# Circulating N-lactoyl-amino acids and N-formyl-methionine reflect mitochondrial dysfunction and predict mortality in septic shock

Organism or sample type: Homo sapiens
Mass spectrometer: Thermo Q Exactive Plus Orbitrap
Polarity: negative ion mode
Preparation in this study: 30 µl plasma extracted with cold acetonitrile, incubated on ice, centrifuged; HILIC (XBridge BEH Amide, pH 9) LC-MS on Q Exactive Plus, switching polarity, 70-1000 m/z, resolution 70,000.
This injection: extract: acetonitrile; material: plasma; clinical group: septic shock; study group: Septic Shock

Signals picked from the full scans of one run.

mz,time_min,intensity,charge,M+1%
199.007,2.62,7.7e4,-,-
179.071,2.62,7.2e4,-,-
185.082,2.62,7.0e4,-,-
465.270,2.62,6.3e4,-,-
158.046,2.62,6.3e4,-,-
178.073,2.62,6.0e4,-,-
419.265,2.62,5.8e4,-,-
196.007,2.64,1.2e6,1,9
203.083,2.64,9.1e5,1,13
599.261,2.64,7.6e5,1,34
225.077,2.64,5.5e5,-,-
379.152,2.64,5.4e5,1,24
197.015,2.64,4.4e5,-,-
116.050,2.64,4.2e5,-,-
377.197,2.64,4.0e5,-,-
327.066,2.64,3.6e5,-,-
577.277,2.64,3.5e5,1,43
103.040,2.64,3.3e5,-,-
232.976,2.64,2.8e5,-,-
339.109,2.64,2.1e5,-,-
367.104,2.64,2.0e5,-,-
180.034,2.64,1.9e5,-,-
323.019,2.64,1.9e5,-,-
389.182,2.64,1.9e5,-,-
218.031,2.64,1.8e5,-,-
208.007,2.64,1.8e5,-,-
352.104,2.64,1.8e5,-,-
521.204,2.64,1.7e5,-,-
551.261,2.64,1.6e5,-,-
625.359,2.64,1.6e5,-,-
590.342,2.64,1.5e5,-,-
673.328,2.64,1.4e5,-,-
387.166,2.64,1.4e5,-,-
622.162,2.64,1.3e5,-,-
95.014,2.64,1.2e5,-,-
264.092,2.64,1.2e5,-,-
604.188,2.64,1.1e5,-,-
213.041,2.64,9.7e4,-,-
613.240,2.64,9.5e4,-,-
290.104,2.64,8.0e4,-,-
114.056,2.64,7.5e4,-,-
338.082,2.64,7.4e4,-,-
320.154,2.64,6.7e4,-,-
261.098,2.64,6.6e4,-,-
92.291,2.64,5.7e4,-,-
219.124,2.66,1.2e6,1,11
118.059,2.66,1.1e6,-,-
246.091,2.66,9.7e5,-,-
513.175,2.66,9.0e5,1,33
281.070,2.66,7.5e5,1,17
286.076,2.66,4.1e5,-,-
694.408,2.66,3.6e5,1,34
194.068,2.66,3.6e5,-,-
591.354,2.66,2.5e5,-,-
529.150,2.66,1.6e5,-,-
262.112,2.66,1.6e5,-,-
341.045,2.66,1.6e5,-,-
582.238,2.66,1.5e5,-,-
74.025,2.66,1.5e5,-,-
450.167,2.66,1.4e5,-,-
440.169,2.66,1.4e5,-,-
216.034,2.66,1.4e5,-,-
142.066,2.66,1.3e5,-,-
499.292,2.66,1.1e5,-,-
563.225,2.66,1.1e5,-,-
572.156,2.66,1.0e5,-,-
204.132,2.66,7.0e4,-,-
213.017,2.66,6.8e4,-,-
392.211,2.66,6.3e4,-,-
369.175,2.67,2.1e5,-,-
571.151,2.67,1.2e5,-,-
92.023,2.67,1.2e5,-,-
267.091,2.67,1.1e5,-,-
413.218,2.67,9.3e4,-,-
105.019,2.67,8.9e4,-,-
368.920,2.67,8.9e4,-,-
781.258,2.67,7.0e4,-,-
201.104,2.69,3.4e5,-,-
122.061,2.69,2.2e5,-,-
213.007,2.69,1.7e5,-,-
137.036,2.69,1.4e5,-,-
701.339,2.69,9.7e4,-,-
378.200,2.69,9.3e4,-,-
507.223,2.69,7.8e4,-,-
345.018,2.71,5.0e5,1,24
440.146,2.71,4.9e5,1,24
637.238,2.71,4.4e5,1,34
308.089,2.71,3.8e5,-,-
117.051,2.71,2.8e5,-,-
259.100,2.71,2.2e5,-,-
337.093,2.71,2.2e5,-,-
515.251,2.71,2.2e5,-,-
761.300,2.71,1.9e5,1,37
209.104,2.71,1.8e5,-,-
227.087,2.71,1.4e5,-,-
248.101,2.71,1.2e5,-,-
118.041,2.71,1.1e5,-,-
156.038,2.71,7.8e4,-,-
592.357,2.71,7.7e4,-,-
287.044,2.71,7.0e4,-,-
371.065,2.71,6.1e4,-,-
777.273,2.71,5.4e4,-,-
739.318,2.73,8.8e5,1,42
150.056,2.73,8.2e5,-,-
210.044,2.73,8.1e5,1,8
250.108,2.73,2.9e5,1,28
639.314,2.73,1.9e5,1,42
757.273,2.73,1.6e5,1,51
358.101,2.73,1.5e5,-,-
818.470,2.73,1.5e5,-,-
222.041,2.73,1.2e5,-,-
469.081,2.73,1.1e5,-,-
479.154,2.73,9.3e4,-,-
245.051,2.73,9.0e4,-,-
86.999,2.73,9.0e4,-,-
653.212,2.73,8.4e4,-,-
336.120,2.73,7.9e4,-,-
496.139,2.73,7.8e4,-,-
755.257,2.73,7.1e4,-,-
102.038,2.73,6.1e4,-,-
355.091,2.75,5.4e5,1,22
432.151,2.75,4.4e5,1,23
193.123,2.75,3.0e5,-,-
197.022,2.75,2.8e5,-,-
695.213,2.75,2.4e5,1,47
140.047,2.75,1.9e5,-,-
112.986,2.75,1.5e5,-,-
164.035,2.75,9.7e4,-,-
293.055,2.75,9.2e4,-,-
627.241,2.75,8.6e4,-,-
388.046,2.75,7.7e4,-,-
678.234,2.77,3.1e5,-,-
257.078,2.77,2.6e5,-,-
407.146,2.77,2.6e5,1,18
165.078,2.77,1.5e5,-,-
90.022,2.77,1.1e5,-,-
205.035,2.77,9.8e4,-,-
199.019,2.77,8.7e4,-,-
119.062,2.77,6.4e4,-,-
568.158,2.77,5.7e4,-,-
445.187,2.77,5.5e4,-,-
155.035,2.79,6.7e5,-,-
87.036,2.79,3.5e5,-,-
157.051,2.79,3.1e5,-,-
86.983,2.79,2.7e5,-,-
117.051,2.79,2.7e5,-,-
200.017,2.79,2.3e5,-,-
117.097,2.79,2.2e5,-,-
71.050,2.79,2.0e5,-,-
465.249,2.79,2.0e5,-,-
117.015,2.79,1.8e5,-,-
503.179,2.79,1.5e5,-,-
204.051,2.79,1.1e5,-,-
303.052,2.79,1.0e5,-,-
135.056,2.79,9.7e4,-,-
363.156,2.79,9.2e4,-,-
90.047,2.79,9.0e4,-,-
330.071,2.79,8.8e4,-,-
210.088,2.79,8.4e4,-,-
407.280,2.79,7.9e4,-,-
233.104,2.79,7.8e4,-,-
172.022,2.79,7.6e4,-,-
199.059,2.79,7.5e4,-,-
89.991,2.79,7.5e4,-,-
117.063,2.79,7.4e4,-,-
495.205,2.79,6.7e4,-,-
87.020,2.79,6.5e4,-,-
207.051,2.79,6.1e4,-,-
516.254,2.79,5.5e4,-,-
179.028,2.81,8.4e5,-,-
249.062,2.81,4.4e5,-,-
164.005,2.81,3.8e5,-,-
117.059,2.81,2.5e5,-,-
117.099,2.81,1.7e5,-,-
246.153,2.81,1.7e5,-,-
252.071,2.81,1.1e5,-,-
330.110,2.81,7.3e4,-,-
125.024,2.83,5.4e5,-,-
197.007,2.83,4.6e5,1,10
279.108,2.83,1.7e5,-,-
92.026,2.83,1.0e5,-,-
90.022,2.83,9.6e4,-,-
111.082,2.83,9.6e4,-,-
679.238,2.83,8.0e4,-,-
345.094,2.83,7.6e4,-,-
413.135,2.83,5.9e4,-,-
229.002,2.85,4.4e5,-,-
666.189,2.85,4.0e5,1,40
86.982,2.85,3.1e5,-,-
169.012,2.85,2.9e5,-,-
333.109,2.85,2.5e5,-,-
456.118,2.85,2.2e5,-,-
222.070,2.85,1.7e5,-,-
227.054,2.85,9.5e4,-,-
165.092,2.85,8.7e4,-,-
419.193,2.85,8.6e4,-,-
637.349,2.85,8.3e4,-,-
580.180,2.85,7.7e4,-,-
466.253,2.85,7.2e4,-,-
467.302,2.85,6.8e4,-,-
